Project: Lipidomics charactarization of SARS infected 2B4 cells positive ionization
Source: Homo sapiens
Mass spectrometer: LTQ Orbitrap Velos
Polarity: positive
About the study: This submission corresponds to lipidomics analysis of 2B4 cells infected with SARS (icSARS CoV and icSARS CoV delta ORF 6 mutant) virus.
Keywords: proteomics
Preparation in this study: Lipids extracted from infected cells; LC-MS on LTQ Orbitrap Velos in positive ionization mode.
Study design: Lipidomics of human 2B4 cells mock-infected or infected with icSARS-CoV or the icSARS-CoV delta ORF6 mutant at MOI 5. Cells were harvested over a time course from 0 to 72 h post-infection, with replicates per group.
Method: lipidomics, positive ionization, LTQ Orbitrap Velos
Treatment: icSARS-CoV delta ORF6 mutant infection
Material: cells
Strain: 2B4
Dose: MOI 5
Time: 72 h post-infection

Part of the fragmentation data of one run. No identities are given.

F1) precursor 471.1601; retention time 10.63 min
mz = [471.1657,453.1871,435.1320,427.1817,403.0363,385.0756,261.0574,199.0129,192.9764,148.9671];
abundance = [151,35,34,26,103,999,39,70,166,32];

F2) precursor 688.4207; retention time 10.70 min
mz = [679.4539,671.4559,670.3300,656.1648,653.3091,642.4162,632.3239,629.4056,628.4047,627.3953,601.4294,595.2023,569.2545,553.3720,503.3657,433.1536,345.2611,344.3605,343.2533,242.1459,241.1574,240.2417];
abundance = [42,999,674,41,523,76,111,47,81,53,63,48,90,45,53,52,72,104,41,42,45,44];

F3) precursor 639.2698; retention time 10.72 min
mz = [630.2566,622.2538,621.3918,620.3906,609.2435,604.3732,603.5270,593.3818,586.2985,583.2114,579.3416,578.1539,539.3528,504.3450,440.3895,353.2201];
abundance = [51,999,798,137,65,315,90,94,45,156,51,51,54,52,68,72];

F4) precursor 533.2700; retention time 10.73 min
mz = [419.2245,134.0673,133.0636,121.0914,120.0878,119.0846];
abundance = [27,47,125,61,491,999];

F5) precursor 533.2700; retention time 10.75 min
mz = [516.3254,515.3169,498.3081,473.2907,413.1963,412.1830,411.1891,399.1994,398.2037,397.1941,309.1117,308.1185,307.0973,279.1685,244.0565,237.1339,236.1336,235.1069,134.0470,133.0166,120.0618,119.0466];
abundance = [999,597,57,172,203,175,47,102,130,43,75,129,89,50,62,92,137,104,44,88,50,100];

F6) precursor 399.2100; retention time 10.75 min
mz = [367.1615,367.0659,363.2122,361.2336,353.2016,329.1636,329.1075,315.0318,299.0972,293.1347,291.1515,289.3487,285.1380,236.7662,213.0529,199.0368,145.0835,129.8371,121.0912,121.0276,120.0880,119.0847];
abundance = [68,37,170,142,75,168,74,34,114,59,51,28,802,28,999,54,33,29,120,102,499,881];

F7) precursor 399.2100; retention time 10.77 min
mz = [382.2285,381.2027,371.1963,363.2186,361.2997,355.2762,353.2553,329.1419,317.1831,299.1240,293.1600,285.1444,279.1047,265.1325,264.1617,263.1295,249.0949,199.1521,133.0239,121.0621,120.0639,119.0544];
abundance = [37,277,37,86,39,52,51,121,31,159,26,152,52,130,98,33,60,32,27,147,632,999];

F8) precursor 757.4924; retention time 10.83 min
mz = [749.3913,740.4360,739.4531,727.6362,722.3019,721.3444,714.4571,711.3666,698.6152,697.2996,665.7155,641.4297,617.5186,603.6112,503.2124,437.3266,415.3220,343.2047,339.2382,307.1149,184.9873,184.0249];
abundance = [60,541,761,78,356,65,61,145,72,82,66,62,70,542,66,483,61,999,62,76,61,81];

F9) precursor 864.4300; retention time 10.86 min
mz = [864.4247,847.5663,846.4077,829.4722,828.5295,808.4424,803.6523,790.3262,777.5201,775.5383,766.7005,763.5302,759.4896,679.6447,665.4696,653.5138,628.3666,604.5890,563.6232,529.2936,477.9330,353.2034];
abundance = [189,999,217,208,36,30,33,28,34,24,30,39,90,374,27,323,28,34,30,38,28,26];

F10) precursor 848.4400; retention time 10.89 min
mz = [832.3266,831.5168,830.5874,813.5813,812.4900,803.7393,761.4673,760.4946,747.6486,664.5786,663.6987,649.4893,627.3746,454.2632,453.2581,434.2376,433.2641,432.1783,417.3214,416.2245,415.2596,383.0827];
abundance = [150,270,486,157,129,148,283,145,516,120,238,221,192,154,134,601,525,608,422,999,733,512];

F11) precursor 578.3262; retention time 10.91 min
mz = [561.3350,543.8896,543.2861,393.1949,321.2554,265.2067,239.1847,209.0632];
abundance = [180,38,999,52,21,73,39,31];

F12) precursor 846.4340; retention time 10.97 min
mz = [829.7090,828.8768,817.2856,790.4688,783.1410,755.6196,745.6215,665.4265,661.7281,650.2072,649.6014,531.4785,432.2712,416.0415,415.3011,339.2261,295.1913,283.0624,250.0160];
abundance = [22,93,62,32,50,32,45,36,76,40,30,26,999,61,547,26,26,46,41];

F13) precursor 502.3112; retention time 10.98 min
mz = [485.2793,484.2320,472.3472,467.2821,456.2502,451.4494,447.1617,429.0961,428.2570,425.2617,415.1601,411.2152,373.0887,372.1353,361.3036,355.2169,175.1191];
abundance = [999,206,30,118,36,21,91,156,72,22,171,30,56,34,78,40,21];

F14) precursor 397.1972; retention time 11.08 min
mz = [379.2007,351.1770,327.1069,283.1050,277.0585,263.0810,247.0581,230.0292,229.0379,199.0459,132.9785,119.0432];
abundance = [41,22,60,116,55,156,40,139,136,21,44,999];

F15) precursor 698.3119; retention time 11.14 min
mz = [681.2903,472.1804,458.1679,413.2032,395.1923,356.1357,341.1467,323.1362,305.1099,297.1568,287.1000,269.0899,263.0798,251.0775,249.0637,243.1104,225.1005,192.0999,150.0536,138.0538,132.0432,106.0642];
abundance = [40,54,21,160,38,31,632,999,65,118,214,473,26,21,192,141,41,57,886,30,853,191];

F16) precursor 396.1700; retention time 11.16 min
mz = [322.2414,314.3020,280.1585,279.1535,232.1821,229.0782,228.0839,227.0829,191.1049,173.0934,161.0946,160.0748,135.0792,134.0673,133.0636];
abundance = [44,28,39,40,21,999,56,22,609,21,284,102,216,21,94];

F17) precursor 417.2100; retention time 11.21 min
mz = [121.0913,120.0879,119.0846];
abundance = [185,609,999];

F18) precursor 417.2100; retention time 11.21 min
mz = [399.1851,297.0724,296.0826,295.0761,281.0717,280.0629,279.0402,278.0479,277.0300,248.0549,133.9839,132.9974,128.0425,126.9640,121.0423,120.0354,119.0408,117.0427,91.0404];
abundance = [54,305,191,52,34,32,91,61,20,20,37,51,37,78,201,727,999,21,32];

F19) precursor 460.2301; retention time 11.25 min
mz = [460.2278,443.2195,442.3022,415.1985,386.1921,343.2449,251.1365,209.0797,207.0206,135.0352];
abundance = [87,999,70,174,23,32,36,132,31,40];

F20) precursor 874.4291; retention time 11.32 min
mz = [874.4382,857.4728,856.5499,844.0312,839.4306,838.5236,830.3759,821.5478,795.3842,793.4482,787.5706,783.5026,773.5853,741.3162,737.4015,727.2890,689.5857,614.5519,613.7680,592.6454,559.3099,282.9699];
abundance = [558,691,694,66,503,101,87,121,107,71,215,90,174,250,76,77,999,296,96,90,247,205];

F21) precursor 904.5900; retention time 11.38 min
mz = [895.3778,887.5862,886.6067,872.5176,869.5721,864.0662,858.5309,819.4500,817.6904,815.4862,811.1036,810.2428,803.6038,757.3137,719.7260,681.2603,644.6625,640.4392,620.3704,603.5745,458.5329,299.0765];
abundance = [97,643,999,105,317,247,126,87,275,93,108,106,94,153,167,102,191,87,185,275,91,379];

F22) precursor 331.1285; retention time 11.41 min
mz = [314.1370,313.1489,312.2596,303.1434,301.1109,295.2286,289.1531,287.2051,285.1250,275.0345,271.1034,257.0910,253.0044,249.0754,247.0506,231.0280,226.9921,180.9977,174.9609,101.0359,83.0428];
abundance = [22,410,58,69,34,47,26,36,77,999,48,24,30,48,22,363,58,67,552,42,73];

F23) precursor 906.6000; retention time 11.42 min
mz = [889.6461,888.5253,876.5394,875.4553,871.6099,862.5577,860.5507,850.3334,829.1115,819.7617,814.8675,804.4409,793.5187,767.2192,721.5903,707.5682,703.6624,646.5593,624.4754,605.6990,591.5266,534.4534];
abundance = [514,999,238,125,469,243,230,136,145,130,127,110,207,118,351,149,137,301,125,516,121,150];

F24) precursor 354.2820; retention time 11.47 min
mz = [337.1611,175.0702,103.0514];
abundance = [502,817,999];

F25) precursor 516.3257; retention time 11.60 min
mz = [507.2081,499.2776,498.2409,481.2413,457.1717,443.2141,430.0919,373.1053,305.1026];
abundance = [37,999,92,35,61,361,24,144,25];

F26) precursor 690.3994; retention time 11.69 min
mz = [673.3509,655.4032,619.3344,601.3396,529.2600,473.2975,455.2699,401.2061,273.1271,255.1234,201.0587];
abundance = [802,999,66,438,30,208,156,68,117,133,26];

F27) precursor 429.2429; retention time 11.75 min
mz = [429.2400,411.1880,393.2281,355.1877,343.1529,330.2979,309.1047,295.0891,283.1566,279.1066,233.0950,215.1139,197.0852,179.0837,147.0158,133.0475,129.0145,119.0473,111.0258];
abundance = [24,253,30,56,113,27,59,57,87,130,41,999,33,51,23,297,41,257,24];

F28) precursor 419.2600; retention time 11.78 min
mz = [402.9743,402.2178,401.1479,384.1926,383.1857,375.1405,373.1616,363.1230,360.1592,345.2007,342.1545,341.1202,252.1294,251.1298,234.1752,210.0437,209.0655,192.0582,191.0543];
abundance = [36,468,171,329,118,27,56,291,47,48,305,59,999,655,20,311,330,210,193];

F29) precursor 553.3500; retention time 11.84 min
mz = [541.8470,536.3152,535.2968,525.3437,523.3644,518.2369,517.2747,509.3210,507.2576,493.1933,490.3920,483.3615,480.2699,459.1255,453.2557,447.1864,439.1663,369.2152,312.1553,311.1718,266.1226,265.1367];
abundance = [23,999,244,23,69,55,34,24,49,28,55,54,25,29,40,26,26,24,93,81,699,634];

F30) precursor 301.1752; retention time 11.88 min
mz = [284.1277,283.1419,282.1715,273.1608,271.1287,269.0734,265.1569,259.1385,257.2379,255.1506,245.0929,243.1157,241.1839,240.2965,231.1392,227.1163,217.0632,213.0948,203.1490,193.1323,187.0830,173.1080];
abundance = [45,999,59,195,22,38,70,87,63,377,166,42,69,35,44,40,48,44,37,39,20,39];

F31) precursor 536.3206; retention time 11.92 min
mz = [528.0038,527.1097,520.9252,520.0936,519.1779,518.4338,517.3942,506.4863,503.1819,501.9821,501.2227,490.3545,480.2528,463.1980,435.2047,280.9937];
abundance = [44,48,65,38,625,325,50,25,160,29,999,27,36,23,23,97];

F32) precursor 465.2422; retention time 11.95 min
mz = [465.2488,448.2655,447.2464,437.3290,435.2946,433.2336,430.2449,429.2435,419.2446,409.1940,405.2183,395.2359,391.1467,377.2878,373.2333,365.2287,359.1718,351.2323,329.2098,291.1355,247.1071,227.1642];
abundance = [999,72,196,13,12,10,9,25,58,49,17,318,69,13,22,11,12,155,13,103,36,12];

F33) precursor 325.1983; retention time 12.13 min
mz = [308.1199,307.1370,297.1831,293.1557,289.2867,283.2180,281.1955,279.1425,269.1382,267.2082,265.2324,255.1919,253.1173,251.1849,237.1502,135.0058];
abundance = [64,879,52,189,37,39,31,63,999,25,24,48,22,39,35,73];

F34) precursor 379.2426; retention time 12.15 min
mz = [362.1071,361.2103,351.1969,349.2236,347.1820,343.2690,333.1783,323.1121,319.1620,309.2295,293.1107,279.9912,279.1136,261.1169,259.1234,237.0680];
abundance = [46,513,29,83,52,27,45,122,20,21,27,47,999,33,111,38];

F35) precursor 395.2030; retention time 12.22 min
mz = [378.2132,377.2393,367.2428,363.2329,359.2440,349.2000,339.1656,335.1976,321.1978,261.1124,255.1051,245.1328,225.1047,199.1093,171.0856,155.0577,153.1087,133.0138];
abundance = [39,257,21,45,38,77,41,42,123,64,37,63,999,30,26,185,22,38];

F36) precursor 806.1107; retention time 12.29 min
mz = [789.0844,725.1234,708.1216,697.1293,681.0641,661.1672,632.0908,617.1038,584.1221,568.1293,504.1687,428.1409,336.1122,260.0810,244.0862,233.0247,217.0303,201.0355,197.0692,185.0581,184.0718,141.0687];
abundance = [999,223,96,25,100,28,556,26,45,294,60,24,44,44,61,358,26,42,89,164,191,42];

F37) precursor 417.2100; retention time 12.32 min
mz = [400.9807,346.9703,288.2859,163.1102,121.0911,120.0877,119.0845];
abundance = [30,36,26,20,160,645,999];

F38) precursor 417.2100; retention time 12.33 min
mz = [401.0044,400.2338,399.2072,381.2288,371.1811,361.1112,347.2328,297.0914,296.0733,295.0843,288.2436,281.0840,279.0819,278.0767,134.0037,133.0195,127.9669,126.9877,121.0255,120.0290,119.0365,91.0584];
abundance = [54,197,260,33,45,50,26,298,170,66,50,38,100,54,42,55,49,63,187,675,999,33];

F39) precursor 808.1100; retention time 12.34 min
mz = [791.0858,727.1221,725.1296,710.1256,683.0647,634.0919,633.0875,632.0906,584.1222,570.1329,569.1309,568.1280,336.1123,244.0864,235.0194,234.0275,233.0248,201.0366,197.0695,185.0755,185.0583,184.0718];
abundance = [999,175,45,78,93,448,68,123,29,140,52,113,40,38,46,69,197,39,96,53,151,953];

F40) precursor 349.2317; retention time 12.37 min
mz = [331.1901,321.2090,319.1843,279.1265,261.1133,249.1053,221.1057];
abundance = [193,68,56,999,30,645,22];

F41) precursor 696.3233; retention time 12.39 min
mz = [679.4373,678.4777,661.3864,605.2750,585.3139,511.2485,493.2550,265.1190,227.0222];
abundance = [222,86,46,22,32,173,999,20,106];

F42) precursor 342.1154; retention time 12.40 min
mz = [325.1028,324.1535,323.1611,296.1373,285.1656,266.0757,265.2224,248.0272,237.0624,235.0594,219.0792,202.0566,193.0552,178.0174,174.0171,151.0484,150.0248,133.0288,116.0207,98.0313,97.0331,91.1000];
abundance = [51,315,280,58,49,310,102,476,50,230,67,121,238,180,61,750,49,999,80,342,63,50];

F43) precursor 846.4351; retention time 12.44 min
mz = [829.5012,828.4977,827.6697,811.5446,810.8278,800.5442,765.6068,759.6279,737.4075,731.5160,661.6063,660.6995,659.5474,647.5908,639.5291,564.0901,562.3032,531.3353,521.5450,489.0510,371.2101,233.0993];
abundance = [300,225,64,198,34,36,33,35,41,44,999,116,43,72,33,60,44,57,32,34,41,33];

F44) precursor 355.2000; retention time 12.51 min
mz = [355.1976,319.2216,291.2270,285.1209,285.0075,267.1544,249.1438,221.1492,215.0426,179.0662];
abundance = [183,999,50,64,56,27,472,431,75,41];

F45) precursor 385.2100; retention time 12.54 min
mz = [385.2083,359.0730,349.2319,341.0630,331.2216,285.1205,279.1544,261.1440,249.1440,221.1492,193.0481,119.0847];
abundance = [269,33,999,66,54,225,118,20,225,26,27,24];

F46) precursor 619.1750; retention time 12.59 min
mz = [610.8698,610.1687,602.3671,601.5319,574.4802,573.7229,533.1378,510.1265,418.2551,385.0976,193.0084,148.9780];
abundance = [172,999,200,407,140,45,202,51,23,38,80,36];

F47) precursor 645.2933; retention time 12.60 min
mz = [534.2265,419.2180,325.1772,250.0877,173.0946,135.0793,107.0482];
abundance = [85,87,30,588,185,999,28];

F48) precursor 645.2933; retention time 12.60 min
mz = [628.2878,627.4354,534.8536,534.2270,419.2099,250.0472,135.0115];
abundance = [298,37,50,999,62,104,81];

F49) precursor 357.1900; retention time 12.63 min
mz = [321.2278,320.2250,319.2216,291.2269,287.1174,267.1544,250.1474,249.1439,222.1530,221.1493,217.0396,179.0663,167.0662];
abundance = [58,90,999,58,70,27,45,613,51,721,92,72,26];

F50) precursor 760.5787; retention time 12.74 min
mz = [743.4896,742.4354,725.4243,606.5768,575.5023,185.0336,184.0259];
abundance = [228,26,31,110,36,30,999];

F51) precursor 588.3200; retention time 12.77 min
mz = [571.2913,421.2241,420.2198,327.1835,326.1802,325.1770,287.1521,286.1496,285.1462,192.1086,191.1052,174.0981,173.0945,137.0857,136.0826,135.0793,134.0670,133.0638,107.0483];
abundance = [665,65,33,276,346,160,206,336,231,36,55,62,88,64,482,999,58,110,26];

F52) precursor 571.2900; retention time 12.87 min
mz = [327.1832,326.1800,325.1767,287.1518,286.1494,285.1459,174.0977,173.0945,137.0855,136.0825,135.0792,134.0670,133.0637,108.0516,107.0482];
abundance = [105,134,60,88,143,93,67,88,73,534,999,42,75,23,47];

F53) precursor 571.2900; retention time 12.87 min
mz = [554.4505,553.3007,477.3404,459.2364,329.1714,328.1648,327.1515,326.1477,325.1439,287.1190,286.1036,285.1071,284.1014,283.1018,267.0884,266.0773,265.0794,174.0158,173.0521,137.0378,136.0102,135.0150];
abundance = [74,87,66,128,365,438,999,935,440,549,884,613,105,64,154,238,154,63,100,62,293,544];

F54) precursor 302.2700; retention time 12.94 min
mz = [285.1649,284.2166,283.1791,266.2091,256.1835,246.1077,245.0763,242.2051,241.1838,240.2124,120.0363,116.0254,102.0475,85.1151,73.0635];
abundance = [27,252,33,53,37,57,32,52,32,51,434,150,999,26,33];

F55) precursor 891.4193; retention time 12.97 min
mz = [874.5215,873.7862,872.9458,861.7810,856.4969,855.5039,846.7626,845.4799,835.4435,832.4005,820.1895,802.4778,755.5776,706.5599,674.3209,631.6127,602.4974,490.8984,473.3096,456.3024,402.2163,273.1846];
abundance = [534,489,314,94,999,120,116,145,130,93,107,388,97,312,104,175,112,91,111,128,126,103];

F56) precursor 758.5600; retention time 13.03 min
mz = [741.3738,740.4863,723.3872,604.5829,183.9880];
abundance = [204,43,38,27,999];

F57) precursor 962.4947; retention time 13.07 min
mz = [945.5516,944.3107,927.4501,778.1884,777.4330,737.4607,493.2675,209.1089];
abundance = [327,33,33,23,999,30,826,41];

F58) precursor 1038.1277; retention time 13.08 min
mz = [903.0046,864.1031,835.7686,800.1480,760.7902,757.0565,736.1871,709.1553,600.8622,416.8525,391.1289,337.1172,291.1666,261.0888,233.0245,215.9404,207.8882,204.0453,197.0693,185.0579,142.1166,141.0685];
abundance = [76,219,63,353,70,67,132,65,72,65,83,115,66,999,649,70,83,63,278,368,64,112];

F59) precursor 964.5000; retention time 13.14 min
mz = [947.5580,946.7194,929.5470,901.4214,830.5121,779.5756,778.5161,777.5521,739.5309,738.6445,704.7154,495.3533,494.3153,493.3543,209.1622];
abundance = [467,125,57,26,29,999,394,68,35,28,22,343,467,324,48];

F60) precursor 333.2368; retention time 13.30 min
mz = [316.1334,315.1769,314.2366,305.1977,303.1778,301.2264,297.1832,291.2033,289.2443,287.1576,277.0924,276.1802,273.1714,263.1142,259.1164,251.1260,249.1661,245.1902,233.0994,227.0582,203.1626,151.0453];
abundance = [59,999,132,127,216,49,71,65,38,171,129,38,71,718,32,72,87,33,899,41,38,47];

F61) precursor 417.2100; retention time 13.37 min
mz = [400.9813,400.1617,399.2328,398.2854,371.2018,361.1173,297.0892,296.0790,295.0926,281.1074,279.0722,278.0987,277.0586,250.0638,248.0880,134.0055,132.9921,127.9828,126.9958,121.0452,120.0284,119.0351];
abundance = [51,41,156,53,157,36,246,183,52,28,75,62,28,30,28,35,55,39,69,199,747,999];

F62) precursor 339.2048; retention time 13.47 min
mz = [321.2133,303.2245,295.1827,283.1563,279.1724,277.1882,269.1173,265.1433,253.1471,239.1071];
abundance = [185,74,195,999,58,80,60,32,24,128];

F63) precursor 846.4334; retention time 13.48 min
mz = [829.5131,828.7437,827.8325,811.5150,810.6016,792.7376,759.5154,737.3284,729.4654,728.6872,661.6513,660.7296,645.8431,629.3726,628.5640,601.3481,531.3002,528.4657,473.2967,432.3068,428.3914,401.2252];
abundance = [470,544,28,77,43,28,30,27,42,167,999,68,38,34,213,46,31,115,66,28,36,59];
